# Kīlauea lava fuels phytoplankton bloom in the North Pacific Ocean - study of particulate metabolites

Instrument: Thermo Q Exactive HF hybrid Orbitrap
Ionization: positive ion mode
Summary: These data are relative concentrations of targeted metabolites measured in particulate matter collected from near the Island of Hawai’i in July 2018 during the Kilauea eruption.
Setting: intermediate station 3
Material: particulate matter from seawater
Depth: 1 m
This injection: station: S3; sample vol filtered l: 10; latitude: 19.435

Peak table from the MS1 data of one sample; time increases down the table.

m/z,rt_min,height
183.0365,1.43,4.4e4
215.9935,1.43,4.0e4
153.1023,1.43,3.6e4
110.5220,1.43,1.6e5
311.2079,1.43,1.5e5
311.1239,1.43,4.2e4
180.8945,1.43,3.5e4
107.0496,1.44,3.9e4
195.1016,1.44,3.7e4
157.0860,1.45,1.0e5
99.0142,1.45,9.1e4
183.9885,1.45,7.2e4
332.2182,1.45,3.5e4
94.5469,1.46,2.5e5
160.0227,1.46,6.5e4
226.1439,1.46,5.1e4
126.0056,1.46,4.2e4
123.0555,1.46,4.0e4
238.0674,1.46,3.7e4
246.0367,1.47,1.9e5
148.1121,1.47,5.1e4
247.1667,1.47,4.3e5
216.0956,1.47,1.3e5
124.0872,1.47,1.2e5
230.0595,1.47,9.1e4
138.0550,1.47,8.0e4
141.9835,1.47,6.3e4
142.0864,1.47,5.2e4
180.5748,1.48,7.5e4
214.0640,1.48,5.2e4
181.0847,1.48,3.9e4
214.1153,1.48,5.8e4
160.0228,1.49,7.2e4
403.1213,1.49,5.6e4
213.2830,1.49,4.9e4
194.0098,1.49,4.6e4
103.0323,1.49,4.1e4
128.0708,1.49,3.9e4
160.0969,1.49,3.7e4
242.6659,1.50,1.8e5
